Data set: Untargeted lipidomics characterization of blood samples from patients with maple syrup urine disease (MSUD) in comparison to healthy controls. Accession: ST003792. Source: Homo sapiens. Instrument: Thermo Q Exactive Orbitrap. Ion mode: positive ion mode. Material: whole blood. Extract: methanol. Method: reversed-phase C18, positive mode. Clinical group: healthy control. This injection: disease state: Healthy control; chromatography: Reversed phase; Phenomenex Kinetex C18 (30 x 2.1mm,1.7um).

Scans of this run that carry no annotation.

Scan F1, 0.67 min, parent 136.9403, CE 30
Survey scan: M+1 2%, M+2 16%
#,M/Z,norm. int. (%)
1,85.090,100
2,53.902,85

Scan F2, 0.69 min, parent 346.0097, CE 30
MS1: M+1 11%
#,M/Z,norm. int. (%)
1,207.132,100
2,112.100,96
3,196.212,93
4,108.046,93
5,135.154,90
6,183.914,89

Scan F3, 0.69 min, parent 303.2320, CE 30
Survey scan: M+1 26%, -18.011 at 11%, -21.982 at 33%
#,M/Z,norm. int. (%)
1,281.861,100
2,70.042,100
3,283.987,96
4,275.738,94
5,66.049,83

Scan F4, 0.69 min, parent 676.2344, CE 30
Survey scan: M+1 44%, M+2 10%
#,M/Z,norm. int. (%)
1,616.177,100
2,557.162,33
3,385.757,9
4,535.950,7
5,192.996,7
6,241.029,7

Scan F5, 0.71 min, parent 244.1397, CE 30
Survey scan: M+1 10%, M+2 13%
#,M/Z,norm. int. (%)
1,119.019,100
2,161.066,67
3,179.076,55
4,142.035,54
5,137.030,30
6,160.046,17
7,101.009,15
8,179.041,7
9,124.025,5
10,161.030,5
11,122.960,4
12,63.976,3

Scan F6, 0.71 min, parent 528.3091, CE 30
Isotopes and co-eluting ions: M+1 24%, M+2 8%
#,M/Z,norm. int. (%)
1,107.254,100
2,288.788,94
3,204.026,93
4,86.404,93
5,415.485,89
6,191.439,85
7,231.599,82
8,50.124,72

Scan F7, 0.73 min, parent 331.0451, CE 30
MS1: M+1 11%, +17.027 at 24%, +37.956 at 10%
#,M/Z,norm. int. (%)
1,98.985,100
2,178.084,88
3,177.864,73
4,164.154,71
5,53.920,52

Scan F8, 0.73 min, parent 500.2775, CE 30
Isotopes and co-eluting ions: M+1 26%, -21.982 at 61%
#,M/Z,norm. int. (%)
1,91.553,100
2,146.837,20
3,352.393,20
4,108.576,19
5,111.035,19
6,215.703,19
7,145.658,19
8,76.389,18
9,58.509,17
10,55.304,16

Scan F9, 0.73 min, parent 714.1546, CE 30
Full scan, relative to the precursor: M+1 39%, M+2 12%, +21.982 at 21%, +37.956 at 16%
#,M/Z,norm. int. (%)
1,351.735,100
2,602.935,96
3,552.141,91
4,471.859,82
5,255.916,80
6,632.947,80
7,133.083,79
8,51.076,59

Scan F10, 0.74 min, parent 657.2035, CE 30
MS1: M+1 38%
#,M/Z,norm. int. (%)
1,616.178,100
2,557.166,36
3,353.976,6
4,238.112,6
5,161.170,5
6,279.001,5
7,62.060,5

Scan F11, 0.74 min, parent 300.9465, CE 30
#,M/Z,norm. int. (%)
1,91.553,100
2,136.940,78
3,240.234,57
4,97.689,35
5,113.718,34
6,89.243,32
7,59.121,31
8,94.800,31

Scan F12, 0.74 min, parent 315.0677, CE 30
#,M/Z,norm. int. (%)
1,315.068,100
2,212.864,50
3,155.015,46
4,62.009,40

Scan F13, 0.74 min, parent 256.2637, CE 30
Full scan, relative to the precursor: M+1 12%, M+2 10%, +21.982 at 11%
#,M/Z,norm. int. (%)
1,256.264,100
2,66.771,84
3,91.554,83
4,162.537,83
5,63.137,78
6,67.849,77
7,58.402,75
8,53.978,73
9,54.222,70
10,51.610,69
11,50.051,67

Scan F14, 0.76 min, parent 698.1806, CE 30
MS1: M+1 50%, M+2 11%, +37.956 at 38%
#,M/Z,norm. int. (%)
1,260.960,100
2,161.146,85
3,233.842,83
4,116.892,70
5,66.038,69

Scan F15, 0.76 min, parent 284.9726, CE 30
#,M/Z,norm. int. (%)
1,240.232,100
2,160.096,56
3,120.967,51
4,64.963,44

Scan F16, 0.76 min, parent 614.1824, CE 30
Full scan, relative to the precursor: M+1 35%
#,M/Z,norm. int. (%)
1,614.176,100
2,555.162,51
3,524.927,51
4,123.939,39
5,359.111,39
6,425.189,38
7,203.261,36
8,105.871,34
9,133.993,33
10,215.181,33

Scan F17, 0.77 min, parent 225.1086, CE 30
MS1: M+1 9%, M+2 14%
#,M/Z,norm. int. (%)
1,142.035,100
2,119.019,66
3,161.066,36
4,160.046,32
5,179.076,24
6,137.029,23
7,101.009,22
8,124.025,14
9,184.081,4

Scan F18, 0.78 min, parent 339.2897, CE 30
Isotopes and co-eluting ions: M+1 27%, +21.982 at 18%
#,M/Z,norm. int. (%)
1,109.102,100
2,69.071,79
3,149.496,78
4,70.310,74
5,85.174,73
6,227.646,70
7,199.031,70
8,60.598,69
9,91.555,60

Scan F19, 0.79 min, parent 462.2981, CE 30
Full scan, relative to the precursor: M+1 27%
#,M/Z,norm. int. (%)
1,290.284,100
2,91.555,96
3,63.858,67
4,91.550,62
5,68.529,56
6,73.161,56
7,57.266,54
8,99.138,53
9,62.132,48
10,50.845,46

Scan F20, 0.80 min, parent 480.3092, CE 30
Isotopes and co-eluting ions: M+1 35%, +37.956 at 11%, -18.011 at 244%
#,M/Z,norm. int. (%)
1,91.555,100
2,426.317,87
3,327.947,72
4,51.392,69
5,171.615,68
6,107.230,68
7,140.463,66
8,65.203,61
9,80.323,60

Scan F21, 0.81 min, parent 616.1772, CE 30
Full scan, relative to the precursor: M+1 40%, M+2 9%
#,M/Z,norm. int. (%)
1,616.178,100
2,557.164,66
3,498.152,5
4,61.907,4
5,557.252,4
6,257.993,2
7,194.998,2
8,399.005,2

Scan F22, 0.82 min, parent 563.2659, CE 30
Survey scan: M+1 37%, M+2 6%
#,M/Z,norm. int. (%)
1,563.264,100
2,208.831,24
3,92.976,21
4,112.058,18

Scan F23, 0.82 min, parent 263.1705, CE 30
#,M/Z,norm. int. (%)
1,161.066,100
2,179.077,77
3,119.019,77
4,168.845,30

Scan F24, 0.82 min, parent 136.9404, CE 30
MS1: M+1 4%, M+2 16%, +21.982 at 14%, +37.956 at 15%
#,M/Z,norm. int. (%)
1,116.147,100

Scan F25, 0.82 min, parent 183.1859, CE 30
#,M/Z,norm. int. (%)
1,183.186,100
2,142.035,43
3,71.086,35
4,123.080,35
5,160.046,32
6,100.025,25
7,165.140,22
8,136.118,21
9,81.098,16
10,145.827,16

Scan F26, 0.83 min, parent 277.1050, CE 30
#,M/Z,norm. int. (%)
1,174.113,100
2,277.104,100
3,157.050,74
4,100.076,63
5,237.293,48
6,148.178,43
7,67.934,41
8,56.058,40
9,145.982,38
10,166.856,37
11,135.153,36

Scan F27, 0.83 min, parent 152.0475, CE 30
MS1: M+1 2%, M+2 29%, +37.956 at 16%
#,M/Z,norm. int. (%)
1,152.047,100
2,59.074,25
3,58.066,15
4,150.187,4
5,95.112,4
6,150.050,4

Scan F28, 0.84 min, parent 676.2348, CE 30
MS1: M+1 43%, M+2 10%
#,M/Z,norm. int. (%)
1,616.177,100
2,557.164,31

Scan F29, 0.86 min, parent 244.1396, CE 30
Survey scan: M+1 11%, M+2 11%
#,M/Z,norm. int. (%)
1,119.019,100
2,161.066,77
3,142.035,65
4,179.076,62
5,137.030,44
6,160.046,26
7,101.009,25
8,124.024,9
9,179.040,7
10,184.081,6
11,143.056,6
12,98.096,5
13,99.903,5
14,101.015,4
15,60.895,3

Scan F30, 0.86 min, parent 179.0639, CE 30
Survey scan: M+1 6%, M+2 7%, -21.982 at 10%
#,M/Z,norm. int. (%)
1,179.064,100
2,136.537,13
3,101.824,12
4,89.217,12
5,164.246,11
6,97.531,11
7,64.870,10
8,70.801,10
9,56.409,9

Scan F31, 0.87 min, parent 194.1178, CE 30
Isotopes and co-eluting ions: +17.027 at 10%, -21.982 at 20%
#,M/Z,norm. int. (%)
1,194.118,100
2,135.044,38
3,101.981,11
4,192.244,9
5,52.018,8

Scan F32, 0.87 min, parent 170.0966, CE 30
#,M/Z,norm. int. (%)
1,170.097,100
2,162.867,8

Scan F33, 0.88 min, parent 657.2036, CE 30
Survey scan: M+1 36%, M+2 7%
#,M/Z,norm. int. (%)
1,616.177,100
2,557.164,38
3,91.553,8
4,68.464,6
5,253.334,4
6,177.699,4
7,62.119,3
8,80.175,3
9,181.914,3
10,199.689,3
11,103.455,3
12,77.827,3

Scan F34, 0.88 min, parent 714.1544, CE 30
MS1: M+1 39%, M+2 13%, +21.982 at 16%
#,M/Z,norm. int. (%)
1,612.996,100
2,367.773,93
3,53.931,85
4,114.988,85

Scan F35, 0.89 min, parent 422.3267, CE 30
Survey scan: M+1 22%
#,M/Z,norm. int. (%)
1,85.029,100
2,422.323,65
3,274.832,34
4,117.987,33
5,413.293,31
6,95.086,31

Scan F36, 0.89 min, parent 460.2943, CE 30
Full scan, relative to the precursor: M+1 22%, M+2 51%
#,M/Z,norm. int. (%)
1,434.656,100
2,290.135,83
3,89.061,82
4,193.006,73
5,128.986,70
6,340.975,68
7,110.904,65
8,86.059,64

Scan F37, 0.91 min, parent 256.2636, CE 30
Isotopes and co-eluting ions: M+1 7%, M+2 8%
#,M/Z,norm. int. (%)
1,256.264,100
2,71.058,46
3,73.900,42

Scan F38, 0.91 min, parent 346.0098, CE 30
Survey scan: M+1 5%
#,M/Z,norm. int. (%)
1,91.556,100
2,91.551,77
3,102.185,69
4,120.353,66
5,77.354,66
6,83.871,64
7,67.168,64
8,91.778,60
9,58.977,59
10,56.268,58
11,57.525,58
12,83.662,56
13,80.535,56
14,52.702,55
15,84.989,54

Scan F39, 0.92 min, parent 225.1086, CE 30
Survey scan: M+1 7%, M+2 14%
#,M/Z,norm. int. (%)
1,142.035,100
2,119.019,61
3,161.066,37
4,160.046,36
5,179.077,28
6,137.030,22
7,101.009,15
8,124.025,9
9,165.051,4

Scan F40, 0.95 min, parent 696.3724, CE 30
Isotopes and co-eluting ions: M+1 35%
#,M/Z,norm. int. (%)
1,341.306,100
2,231.149,55
3,340.889,54
4,395.660,50
5,472.891,50
6,251.975,48
7,106.895,48
8,394.031,46
9,142.944,44
10,64.012,35

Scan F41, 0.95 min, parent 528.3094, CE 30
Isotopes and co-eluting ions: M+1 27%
#,M/Z,norm. int. (%)
1,209.093,100
2,200.988,91
3,429.014,89
4,98.110,89
5,434.226,89
6,187.963,88
7,169.841,86
8,175.064,85
9,121.877,84

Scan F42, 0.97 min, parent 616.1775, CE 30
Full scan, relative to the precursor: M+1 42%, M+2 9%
#,M/Z,norm. int. (%)
1,616.177,100
2,557.164,61
3,436.804,4
4,498.148,4
5,61.907,3

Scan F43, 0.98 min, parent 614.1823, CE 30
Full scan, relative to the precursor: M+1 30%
#,M/Z,norm. int. (%)
1,555.170,100
2,614.182,86
3,111.032,59
4,101.001,58
5,404.908,55
6,343.956,54
7,261.115,52
8,305.748,51
9,174.187,49
10,86.982,45

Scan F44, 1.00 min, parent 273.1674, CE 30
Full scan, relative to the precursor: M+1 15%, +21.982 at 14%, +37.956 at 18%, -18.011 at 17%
#,M/Z,norm. int. (%)
1,273.167,100
2,129.665,11
3,140.829,11
4,104.746,10
5,91.747,10
6,127.327,10
7,56.029,9
8,70.166,9

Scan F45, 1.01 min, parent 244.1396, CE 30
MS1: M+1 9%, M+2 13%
#,M/Z,norm. int. (%)
1,119.019,100
2,161.066,76
3,142.035,63
4,179.077,63
5,137.030,43
6,101.009,23
7,160.046,18
8,179.041,8
9,161.029,6
10,124.025,6
11,177.789,4
12,184.083,4
13,74.002,3
14,133.074,3

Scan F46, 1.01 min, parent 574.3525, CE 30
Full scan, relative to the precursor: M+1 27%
#,M/Z,norm. int. (%)
1,427.299,100
2,162.022,57
3,324.275,23
4,153.022,22
5,296.212,22

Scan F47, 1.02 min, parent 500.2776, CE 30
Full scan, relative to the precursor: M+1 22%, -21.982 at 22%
#,M/Z,norm. int. (%)
1,91.556,100
2,141.241,38
3,147.134,36
4,89.671,34
5,135.440,32
6,79.771,32
7,64.300,31
8,76.417,31
9,57.473,27

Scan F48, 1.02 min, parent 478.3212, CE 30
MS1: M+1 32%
#,M/Z,norm. int. (%)
1,478.325,100
2,417.268,21
3,208.768,21
4,277.892,20
5,63.051,20
6,172.056,19
7,252.872,19
8,148.060,17

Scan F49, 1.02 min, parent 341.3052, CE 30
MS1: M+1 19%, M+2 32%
#,M/Z,norm. int. (%)
1,115.689,100
2,146.507,95
3,69.578,87
4,280.127,87
5,196.774,81
6,57.882,78
7,118.731,77
8,87.195,75
9,67.854,74
10,96.262,72
11,185.073,72
12,56.510,67

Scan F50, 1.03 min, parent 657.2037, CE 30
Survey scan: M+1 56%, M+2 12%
#,M/Z,norm. int. (%)
1,616.178,100
2,557.165,44
3,413.731,7
4,384.427,7
5,183.823,6
6,406.814,6

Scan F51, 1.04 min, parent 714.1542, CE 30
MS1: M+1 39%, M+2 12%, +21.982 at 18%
#,M/Z,norm. int. (%)
1,91.550,100
2,91.556,97
3,251.059,53
4,234.489,46
5,75.218,44
6,139.811,43
7,90.533,42
8,71.901,41
9,112.347,40
10,110.359,40
11,90.323,38
12,50.341,38
13,73.282,38
14,84.336,38
15,80.213,36
16,58.685,33

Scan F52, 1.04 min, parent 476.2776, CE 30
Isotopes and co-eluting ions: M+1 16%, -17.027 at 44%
#,M/Z,norm. int. (%)
1,231.953,100
2,468.093,95
3,246.141,87
4,433.321,83
5,100.139,82
6,222.057,81
7,252.758,79
8,133.069,78
9,99.935,76
10,401.794,72

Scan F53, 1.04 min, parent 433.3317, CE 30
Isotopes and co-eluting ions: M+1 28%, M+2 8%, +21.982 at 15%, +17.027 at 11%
#,M/Z,norm. int. (%)
1,249.775,100
2,217.777,94
3,69.993,89
4,78.066,84
5,95.914,83
6,51.989,69

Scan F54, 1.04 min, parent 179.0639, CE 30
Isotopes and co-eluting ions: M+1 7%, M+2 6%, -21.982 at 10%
#,M/Z,norm. int. (%)
1,179.064,100
2,90.077,12
3,124.065,12

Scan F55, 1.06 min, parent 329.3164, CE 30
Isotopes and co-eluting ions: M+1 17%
#,M/Z,norm. int. (%)
1,268.264,100
2,98.985,44
3,91.555,12
4,241.346,7
5,101.426,6
6,124.029,5
7,153.577,5
8,54.620,4

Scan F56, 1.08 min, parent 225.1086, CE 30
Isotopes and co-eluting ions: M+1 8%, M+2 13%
#,M/Z,norm. int. (%)
1,142.035,100
2,119.019,78
3,161.066,35
4,160.046,30
5,137.030,22
6,179.077,19
7,101.009,18
8,124.025,12
9,179.040,4
10,184.082,3

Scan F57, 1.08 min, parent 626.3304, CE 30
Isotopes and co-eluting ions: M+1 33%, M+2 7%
#,M/Z,norm. int. (%)
1,341.305,100
2,175.061,55
3,460.302,54
4,139.030,53
5,99.028,43

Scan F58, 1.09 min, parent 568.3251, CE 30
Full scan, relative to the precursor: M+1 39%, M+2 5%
#,M/Z,norm. int. (%)
1,427.305,100
2,350.886,54
3,563.673,50
4,210.074,50
5,444.136,45

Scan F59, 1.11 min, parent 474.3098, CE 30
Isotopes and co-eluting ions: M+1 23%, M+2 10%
#,M/Z,norm. int. (%)
1,89.060,100
2,402.741,83
3,211.186,77
4,105.978,72
5,275.173,72
6,404.820,71
7,202.029,68
8,61.946,60

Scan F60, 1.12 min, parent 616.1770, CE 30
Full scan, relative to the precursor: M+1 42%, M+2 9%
#,M/Z,norm. int. (%)
1,616.177,100
2,557.164,77
3,343.982,6
4,234.868,5
5,191.220,5
6,64.082,4
7,63.930,3
